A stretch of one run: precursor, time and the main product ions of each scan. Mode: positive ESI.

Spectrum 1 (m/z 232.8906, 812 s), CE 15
[
219.8258, 16
193.9307, 16
177.9917, 29
177.9191, 29
175.9194, 61
169.8761, 19
168.9185, 14
156.8858, 20
154.9101, 26
154.9047, 33
152.8750, 14
151.9085, 15
150.9140, 51
144.9036, 16
142.9921, 13
140.8704, 15
134.8951, 22
132.9083, 33
132.9038, 100
123.8924, 26
118.8985, 14
85.9450, 15
]

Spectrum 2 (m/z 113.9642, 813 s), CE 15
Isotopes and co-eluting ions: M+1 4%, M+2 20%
[
106.0107, 10
101.0057, 7
93.9615, 15
93.0655, 8
92.9997, 9
90.8690, 15
88.9376, 5
85.8702, 29
83.9916, 17
80.9876, 22
78.0921, 6
74.9621, 5
73.9441, 100
72.9730, 24
71.9081, 6
67.9587, 8
65.9789, 9
64.8969, 23
60.0546, 7
58.0204, 8
56.0416, 37
52.0504, 5
]

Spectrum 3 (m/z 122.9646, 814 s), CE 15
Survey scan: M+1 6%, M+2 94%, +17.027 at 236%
[
116.3481, 62
105.6151, 58
84.9364, 100
76.6149, 47
]

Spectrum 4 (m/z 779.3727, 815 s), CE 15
[
777.8152, 69
776.7971, 57
774.6184, 60
769.5812, 36
768.9565, 40
762.5558, 57
759.8799, 48
759.5813, 47
753.3978, 39
748.6174, 95
697.2875, 34
639.9163, 39
615.3097, 34
584.3156, 42
554.9737, 41
526.2838, 32
509.6046, 40
444.2295, 54
426.2566, 32
184.0721, 100
129.1040, 35
84.0464, 37
]

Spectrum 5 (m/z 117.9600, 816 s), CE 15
[
118.0850, 100
]

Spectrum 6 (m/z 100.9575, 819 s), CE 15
[
88.0219, 61
57.5297, 100
]

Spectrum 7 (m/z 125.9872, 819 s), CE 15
[
126.1277, 100
]

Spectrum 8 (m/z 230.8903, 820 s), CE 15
[
193.9327, 18
192.9426, 15
175.9243, 13
175.9145, 10
173.9319, 20
172.0896, 8
168.9263, 9
167.9154, 18
161.9018, 22
151.1591, 11
150.9452, 31
150.9129, 52
149.9195, 8
134.8979, 9
134.8936, 12
133.9049, 21
133.9006, 21
132.9050, 100
130.8975, 12
125.9007, 9
70.9417, 11
51.9416, 7
]

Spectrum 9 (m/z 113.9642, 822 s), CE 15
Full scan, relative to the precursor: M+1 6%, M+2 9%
[
111.2661, 65
102.6931, 63
97.1985, 42
97.1703, 37
88.4138, 38
83.4398, 65
81.5282, 46
73.5723, 40
73.1567, 44
71.1974, 79
70.9695, 65
67.6530, 52
61.3307, 54
58.3672, 46
57.9954, 49
55.0617, 38
53.3327, 100
53.0858, 42
]

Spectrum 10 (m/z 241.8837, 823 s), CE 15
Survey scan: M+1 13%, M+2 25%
[
200.0595, 60
195.1519, 35
193.8861, 60
190.8713, 42
184.8636, 83
174.8628, 92
173.8641, 52
172.8651, 50
172.8570, 71
171.8565, 38
162.9379, 40
160.9567, 42
158.8853, 39
156.8870, 77
156.0491, 45
140.8983, 40
140.8726, 100
135.9182, 48
127.8844, 43
107.0496, 37
89.9401, 49
87.9633, 40
]

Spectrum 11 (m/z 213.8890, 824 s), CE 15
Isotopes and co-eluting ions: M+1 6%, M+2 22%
[
208.8255, 62
190.1388, 44
189.8737, 28
175.9195, 30
174.8084, 23
173.1185, 34
172.9772, 36
168.8669, 47
152.9015, 30
145.1019, 23
134.0326, 27
133.9280, 34
131.9338, 41
131.9278, 19
97.9670, 34
96.9612, 100
56.9424, 27
]

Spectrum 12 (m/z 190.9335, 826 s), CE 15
[
176.0302, 38
167.9176, 24
166.8887, 100
152.9014, 36
150.9156, 29
150.0593, 26
143.8583, 64
135.0466, 33
134.8948, 33
133.0540, 67
132.9034, 52
128.8662, 72
122.0779, 43
111.9692, 81
109.9703, 24
107.0505, 36
68.9431, 38
60.0475, 52
]

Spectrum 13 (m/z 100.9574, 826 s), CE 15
[
93.1361, 100
84.4837, 56
68.2082, 67
]

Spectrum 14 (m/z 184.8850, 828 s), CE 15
[
146.8993, 90
146.8942, 42
143.9736, 65
132.9080, 51
129.8919, 100
102.9536, 95
98.9690, 94
98.9626, 59
88.0208, 65
]

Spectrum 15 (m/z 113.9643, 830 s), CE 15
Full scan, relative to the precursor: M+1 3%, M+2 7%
[
105.9622, 19
103.1321, 39
81.9976, 100
68.9088, 19
55.9380, 33
]

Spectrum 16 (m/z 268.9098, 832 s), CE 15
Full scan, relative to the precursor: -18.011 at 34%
[
232.8961, 29
212.8704, 21
211.8704, 21
210.8819, 23
199.8831, 21
196.8787, 36
192.9161, 27
192.8317, 29
189.8648, 23
172.8648, 37
171.1517, 29
164.8857, 21
156.8901, 35
155.8570, 100
150.9141, 29
144.8928, 22
144.0811, 28
134.8958, 21
132.9051, 28
130.9825, 28
97.9690, 38
86.0390, 20
]

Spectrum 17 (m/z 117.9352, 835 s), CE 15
[
111.7953, 5
97.3537, 10
91.5672, 100
62.3300, 29
]

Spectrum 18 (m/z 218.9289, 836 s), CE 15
[
217.0895, 25
176.9659, 39
174.0440, 38
161.0288, 25
147.0900, 59
138.9671, 26
138.0161, 33
136.9263, 48
133.9049, 38
118.9213, 67
116.9115, 33
115.0542, 100
107.0682, 34
94.9471, 36
]

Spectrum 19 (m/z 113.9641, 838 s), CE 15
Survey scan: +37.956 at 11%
[
95.9126, 100
85.9152, 72
81.8781, 76
79.1016, 96
55.0691, 92
51.0031, 88
]

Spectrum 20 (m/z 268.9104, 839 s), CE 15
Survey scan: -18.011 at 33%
[
248.8768, 60
233.8411, 51
210.8788, 87
204.9500, 55
198.9323, 54
198.9238, 61
193.8336, 72
192.8684, 98
190.8769, 55
185.8828, 77
174.9031, 60
171.8522, 74
169.9137, 89
155.8579, 100
148.9245, 52
148.9180, 52
144.8889, 79
144.8666, 75
142.9839, 58
142.8721, 53
133.9110, 66
131.8517, 58
]

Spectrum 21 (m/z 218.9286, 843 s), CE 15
[
210.1051, 27
204.8333, 34
191.0859, 26
190.9206, 26
183.0343, 56
179.9035, 65
167.9174, 71
157.8643, 37
156.8690, 48
154.9424, 63
150.9150, 31
149.9288, 40
146.9183, 58
143.0707, 77
133.9170, 35
133.9106, 34
132.9053, 100
130.9099, 29
122.9484, 39
115.9686, 45
114.9725, 24
111.8943, 24
]

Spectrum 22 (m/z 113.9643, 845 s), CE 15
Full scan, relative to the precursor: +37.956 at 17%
[
97.8632, 41
89.1174, 43
87.9646, 100
85.0629, 66
]

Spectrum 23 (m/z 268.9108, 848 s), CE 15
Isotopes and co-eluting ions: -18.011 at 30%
[
238.0883, 49
236.1088, 53
230.8785, 68
228.1875, 35
216.0346, 41
210.8795, 95
207.8833, 37
202.9256, 40
191.9261, 53
181.8618, 36
173.8743, 53
167.9359, 38
166.9358, 52
156.8910, 49
155.8588, 100
151.9282, 46
150.9089, 59
148.9243, 53
144.8674, 72
132.9030, 39
130.9274, 38
128.8713, 57
]

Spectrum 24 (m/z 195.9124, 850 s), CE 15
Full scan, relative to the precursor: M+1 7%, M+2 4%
[
159.8776, 20
138.9645, 19
135.0430, 20
132.9029, 37
129.8995, 20
127.8908, 23
120.9534, 37
114.0022, 25
113.9640, 100
90.9476, 20
69.9334, 31
]

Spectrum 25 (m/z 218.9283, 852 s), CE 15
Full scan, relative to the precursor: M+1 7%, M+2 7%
[
190.8746, 37
184.8849, 25
179.9887, 61
177.0493, 46
176.9003, 25
162.8759, 25
161.8686, 32
158.9701, 22
151.9227, 92
150.9156, 48
149.9066, 67
136.9339, 20
136.9192, 38
133.9113, 80
132.9029, 23
130.9097, 24
128.0648, 37
120.9624, 19
120.9517, 100
118.9591, 20
118.9221, 26
98.9363, 28
]

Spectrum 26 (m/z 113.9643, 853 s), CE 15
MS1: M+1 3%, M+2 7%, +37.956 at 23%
[
105.8980, 46
100.9394, 57
85.9780, 86
85.9102, 49
85.8646, 84
84.0150, 59
74.9718, 100
64.0311, 100
]

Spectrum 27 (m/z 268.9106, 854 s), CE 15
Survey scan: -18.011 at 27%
[
264.7976, 32
258.7951, 28
221.8925, 29
219.8718, 32
218.8265, 29
210.8840, 100
210.8751, 62
207.8682, 39
201.8312, 73
192.8666, 29
188.8769, 47
173.8622, 25
171.1486, 29
151.8769, 33
146.8510, 27
140.8704, 26
139.8739, 45
132.9053, 32
124.9039, 33
113.9662, 38
113.9407, 38
101.0158, 39
]

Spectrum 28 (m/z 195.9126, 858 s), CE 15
[
179.7928, 33
171.0765, 76
160.8613, 46
158.9642, 28
153.1413, 36
142.1020, 49
138.9625, 30
138.8949, 61
133.9004, 28
121.9550, 27
120.9560, 100
119.9259, 60
114.9660, 40
113.9652, 33
113.0569, 46
108.9606, 52
107.0526, 69
106.9517, 31
91.9424, 30
80.9607, 31
72.9389, 25
52.9075, 39
]

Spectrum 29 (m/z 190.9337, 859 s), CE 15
[
169.9328, 36
152.9576, 35
152.9179, 43
150.9182, 80
150.9108, 22
149.9158, 28
135.0455, 35
133.1049, 21
132.9104, 37
132.9041, 34
129.9686, 33
121.9518, 21
88.9581, 29
72.9371, 100
]

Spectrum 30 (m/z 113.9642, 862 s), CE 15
[
104.1399, 91
94.0567, 81
86.9764, 74
81.8936, 35
79.9570, 100
73.0320, 51
72.9371, 88
]

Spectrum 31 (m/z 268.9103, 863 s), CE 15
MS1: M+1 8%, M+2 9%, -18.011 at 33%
[
259.8238, 98
249.8433, 59
248.8301, 82
228.8744, 65
215.9136, 41
211.0725, 45
204.9042, 100
194.8686, 47
192.9102, 65
189.8474, 55
182.8651, 53
169.8687, 43
166.9343, 53
164.9218, 55
152.9034, 47
150.9165, 61
149.9073, 88
144.8717, 63
141.9590, 47
139.8646, 63
112.8990, 57
72.9382, 67
]

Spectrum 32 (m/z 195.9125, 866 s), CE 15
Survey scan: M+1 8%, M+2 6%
[
189.9457, 38
185.0761, 59
180.0991, 30
167.9713, 30
167.9443, 30
165.1183, 38
160.0970, 34
159.1465, 38
152.1921, 44
148.8649, 66
132.9020, 34
131.9747, 48
131.9298, 38
123.8314, 48
122.9490, 100
120.9903, 92
120.9543, 38
120.8797, 75
117.9351, 31
110.9694, 30
81.0442, 57
72.9381, 72
]

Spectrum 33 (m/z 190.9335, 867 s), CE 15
[
170.9286, 37
150.9127, 100
144.9220, 81
135.1573, 44
132.9041, 94
119.0868, 34
113.9663, 29
113.9361, 53
109.9027, 65
88.9637, 31
77.0372, 76
72.9398, 31
]

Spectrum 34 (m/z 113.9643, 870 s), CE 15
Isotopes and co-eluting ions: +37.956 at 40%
[
89.0410, 93
84.0572, 68
81.0496, 54
73.9553, 64
73.9271, 100
59.0560, 61
]

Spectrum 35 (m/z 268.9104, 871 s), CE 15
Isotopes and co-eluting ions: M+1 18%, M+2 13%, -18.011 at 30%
[
228.8955, 45
215.8931, 30
212.8710, 51
210.8847, 44
205.8884, 81
196.8748, 34
195.9113, 36
189.8685, 40
181.0080, 36
180.9220, 52
178.9088, 66
172.8642, 32
166.9335, 79
156.8885, 31
155.8581, 38
152.8742, 65
149.9073, 100
141.8675, 34
139.8642, 30
133.9054, 39
132.9041, 44
131.9738, 32
]

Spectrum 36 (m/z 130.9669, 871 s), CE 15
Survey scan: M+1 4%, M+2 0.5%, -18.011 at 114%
[
119.1869, 100
]

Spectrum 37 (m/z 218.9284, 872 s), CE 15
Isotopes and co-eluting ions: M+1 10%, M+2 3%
[
217.1034, 55
204.8386, 18
191.8799, 12
187.8251, 21
180.0361, 40
168.9228, 16
165.9225, 29
165.0678, 21
156.9745, 12
151.9249, 79
150.9145, 13
138.9661, 15
133.9164, 16
132.9040, 100
118.9209, 38
115.0573, 26
]

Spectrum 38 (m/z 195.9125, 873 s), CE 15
[
192.1935, 41
185.2034, 51
182.9776, 29
175.8008, 76
171.8505, 31
168.0777, 41
153.9111, 63
148.8359, 43
137.0497, 39
136.9213, 55
133.9025, 49
132.9023, 43
120.9543, 61
115.8855, 41
114.9739, 98
113.9674, 100
113.9452, 35
111.9697, 45
97.9690, 28
81.9966, 47
56.9593, 41
]

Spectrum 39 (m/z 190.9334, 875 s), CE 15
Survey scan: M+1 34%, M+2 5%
[
170.9114, 50
169.9195, 59
132.9104, 78
132.9050, 100
132.9008, 81
130.9258, 53
130.9074, 45
107.0504, 93
101.9414, 64
96.9626, 50
87.9703, 56
]

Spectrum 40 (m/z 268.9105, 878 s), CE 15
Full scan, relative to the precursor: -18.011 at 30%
[
266.7935, 46
248.9011, 50
247.9296, 37
238.9191, 39
235.9442, 57
233.8573, 52
211.8799, 88
210.8833, 81
196.9107, 43
196.8814, 100
195.8667, 51
192.8702, 36
191.8632, 37
182.8799, 67
182.7912, 39
181.8617, 48
179.9107, 88
176.8833, 45
170.8646, 36
152.1099, 50
137.1310, 48
73.9884, 50
]

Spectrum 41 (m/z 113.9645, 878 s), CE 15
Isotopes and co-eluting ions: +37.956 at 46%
[
98.4911, 100
92.8672, 52
72.9381, 38
72.7748, 52
61.1478, 31
53.0350, 62
]

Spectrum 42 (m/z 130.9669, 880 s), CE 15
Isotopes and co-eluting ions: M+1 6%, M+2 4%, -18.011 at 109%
[
111.8906, 100
64.8205, 75
]

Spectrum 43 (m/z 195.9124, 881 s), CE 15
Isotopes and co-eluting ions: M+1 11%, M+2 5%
[
189.1528, 16
177.1020, 20
175.1200, 20
170.9185, 18
164.0043, 30
149.9050, 18
148.9830, 33
148.8165, 39
148.1378, 17
147.8091, 100
147.1534, 23
138.9645, 41
138.9510, 23
135.0716, 34
132.9029, 19
121.1587, 18
120.9547, 23
120.9498, 10
113.9384, 33
]

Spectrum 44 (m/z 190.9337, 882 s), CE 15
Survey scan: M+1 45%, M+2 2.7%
[
175.9162, 44
174.9726, 27
170.0177, 42
150.9148, 43
150.9103, 14
149.9101, 41
133.9185, 25
132.9050, 32
122.1422, 92
107.0493, 100
77.0417, 61
74.9532, 36
]

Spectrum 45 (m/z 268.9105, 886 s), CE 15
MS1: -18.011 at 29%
[
261.0802, 39
258.2018, 26
253.1539, 31
235.8259, 26
229.7923, 29
216.9584, 22
212.8669, 21
211.1926, 21
210.8807, 54
208.9022, 26
198.8453, 35
192.8678, 46
172.8689, 26
164.0222, 33
150.9168, 26
138.8846, 23
133.9109, 25
132.9055, 100
125.8780, 21
117.0420, 44
116.0416, 23
109.1455, 22
]

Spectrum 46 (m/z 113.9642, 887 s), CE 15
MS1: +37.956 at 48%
[
52.4245, 100
]

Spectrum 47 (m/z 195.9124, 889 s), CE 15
[
185.0576, 52
179.9333, 60
179.0696, 40
169.9545, 62
163.1555, 34
152.9142, 60
152.8777, 38
144.8692, 48
140.9497, 71
138.1643, 36
137.0021, 48
134.0690, 52
122.0791, 44
120.1167, 46
113.9636, 33
109.0543, 48
93.0631, 63
77.9677, 62
72.9886, 63
72.9515, 52
72.9382, 37
50.0490, 100
]

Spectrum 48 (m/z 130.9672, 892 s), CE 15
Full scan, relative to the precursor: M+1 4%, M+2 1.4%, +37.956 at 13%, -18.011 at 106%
[
113.9651, 100
]

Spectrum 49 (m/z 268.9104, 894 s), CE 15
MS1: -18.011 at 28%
[
260.0993, 13
226.9308, 13
218.8359, 28
210.8878, 16
210.8806, 100
204.1292, 16
193.8730, 12
192.8655, 28
188.8609, 16
187.0183, 14
172.8610, 29
167.9188, 25
166.9290, 21
165.8901, 24
162.8764, 14
153.8651, 27
150.9172, 31
139.8650, 12
138.8777, 12
117.0716, 28
114.9743, 24
51.0624, 31
]

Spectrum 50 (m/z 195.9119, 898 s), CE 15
[
192.8937, 30
183.7826, 28
174.1160, 32
173.9275, 43
165.0494, 26
151.9252, 26
144.1322, 26
136.9314, 32
136.9236, 28
128.0613, 89
120.9533, 100
114.9517, 45
84.0420, 38
72.9385, 55
68.0956, 42
60.0539, 48
53.0420, 34
]

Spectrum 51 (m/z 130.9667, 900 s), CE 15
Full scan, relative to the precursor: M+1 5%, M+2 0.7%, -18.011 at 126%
[
118.1606, 100
93.0125, 64
71.9310, 79
]

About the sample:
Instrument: Waters SYNAPT G2-S
